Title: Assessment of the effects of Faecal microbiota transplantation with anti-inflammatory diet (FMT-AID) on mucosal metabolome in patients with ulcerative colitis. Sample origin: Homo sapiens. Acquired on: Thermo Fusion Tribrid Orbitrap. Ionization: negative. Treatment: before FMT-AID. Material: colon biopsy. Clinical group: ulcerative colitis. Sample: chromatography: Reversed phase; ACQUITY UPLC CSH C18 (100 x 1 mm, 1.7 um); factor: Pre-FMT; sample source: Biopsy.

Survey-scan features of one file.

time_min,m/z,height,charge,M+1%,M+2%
4.93,469.2419,1.9e4,-,-,-
4.93,281.0992,1.6e4,-,-,-
4.93,627.1341,1.4e4,-,-,-
4.93,254.0802,1.4e4,-,-,-
4.93,248.9000,1.4e4,-,-,-
4.93,219.0776,1.0e4,-,-,-
4.93,237.9304,9.5e3,-,-,-
4.93,100.0038,6.9e3,-,-,-
4.93,139.0069,6.3e3,-,-,-
4.96,708.3217,2.9e4,-,-,-
4.96,773.3805,2.4e4,-,-,-
4.96,440.2630,1.1e4,-,-,-
4.96,385.1731,1.1e4,-,-,-
4.96,326.9037,9.8e3,-,-,-
4.96,222.9501,9.6e3,-,-,-
4.96,336.8908,8.2e3,-,-,-
4.96,337.8885,8.0e3,-,-,-
4.96,429.1616,7.6e3,-,-,-
4.96,178.0509,6.4e3,-,-,-
4.96,136.0331,6.2e3,-,-,-
4.96,390.8745,6.2e3,-,-,-
4.99,206.0459,9.9e4,-,-,-
4.99,513.1955,8.6e3,-,-,-
4.99,570.2898,8.2e3,-,-,-
4.99,143.9349,8.1e3,-,-,-
5.02,549.0879,9.2e4,-,-,-
5.02,387.2252,3.8e4,-,-,-
5.02,392.1465,2.8e4,-,-,-
5.02,610.0595,8.7e3,-,-,-
5.02,314.1724,8.7e3,-,-,-
5.02,403.8786,8.7e3,-,-,-
5.02,241.8922,7.8e3,-,-,-
5.05,335.8911,7.2e4,-,-,-
5.05,438.0746,3.8e4,2,28,-
5.05,91.0132,3.8e4,-,-,-
5.05,218.9824,1.7e4,-,-,-
5.05,246.9681,1.4e4,-,-,-
5.05,184.0615,1.3e4,-,-,-
5.05,160.0695,1.2e4,-,-,-
5.05,264.0127,8.7e3,-,-,-
5.05,514.8936,8.2e3,-,-,-
5.08,657.3219,4.2e4,1,27,-
5.08,727.4001,2.3e4,-,-,-
5.08,424.2205,1.7e4,-,-,-
5.08,141.0556,1.1e4,-,-,-
5.08,162.9337,1.1e4,-,-,-
5.08,371.1938,9.5e3,-,-,-
5.08,252.9035,8.1e3,-,-,-
5.08,327.8594,7.5e3,-,-,-
5.08,231.8713,6.6e3,-,-,-
5.08,729.3906,6.2e3,-,-,-
5.08,135.9019,6.1e3,-,-,-
5.11,779.3589,4.1e4,-,-,-
5.11,154.0509,3.8e4,-,-,-
5.11,232.0286,2.2e4,-,-,-
5.11,550.0916,2.0e4,-,-,-
5.11,126.0308,1.9e4,-,-,-
5.11,562.2272,1.2e4,-,-,-
5.11,197.9024,1.1e4,-,-,-
5.11,422.1684,9.9e3,-,-,-
5.11,508.8767,9.3e3,-,-,-
5.11,150.9826,8.8e3,-,-,-
5.11,132.0123,8.2e3,-,-,-
5.11,137.9910,7.1e3,-,-,-
5.11,130.9288,5.9e3,-,-,-
5.14,127.0148,3.3e4,-,-,-
5.14,483.2188,2.8e4,-,-,-
5.14,179.0560,2.2e4,-,-,-
5.14,406.1622,2.2e4,-,-,-
5.14,253.1195,1.3e4,-,-,-
5.14,376.0666,1.1e4,-,-,-
5.14,322.1411,1.0e4,-,-,-
5.14,322.0604,9.6e3,-,-,-
5.14,221.0820,8.9e3,-,-,-
5.14,118.0508,7.9e3,-,-,-
5.14,268.8685,7.8e3,-,-,-
5.14,318.1132,7.7e3,-,-,-
5.14,115.0035,6.7e3,-,-,-
5.14,248.0678,6.7e3,-,-,-
5.17,589.1139,2.4e4,-,-,-
5.17,356.8308,7.2e3,-,-,-
5.17,147.0662,6.6e3,-,-,-
5.20,176.0386,7.7e4,-,-,-
5.20,251.1039,3.0e4,-,-,-
5.20,565.0482,2.3e4,-,-,-
5.20,288.1567,1.8e4,-,-,-
5.20,89.0255,1.7e4,-,-,-
5.20,619.2485,1.7e4,-,-,-
5.20,583.2736,1.5e4,-,-,-
5.20,392.1579,1.4e4,-,-,-
5.20,189.0768,8.9e3,-,-,-
5.20,421.8837,8.2e3,-,-,-
5.20,576.8646,6.6e3,-,-,-
5.20,173.1183,6.4e3,-,-,-
5.20,225.1133,6.1e3,-,-,-
5.23,744.4268,5.8e4,1,40,-
5.23,196.9855,2.6e4,-,-,-
5.23,353.8961,2.3e4,-,-,-
5.23,335.1364,1.5e4,-,-,-
5.23,506.2005,1.5e4,-,-,-
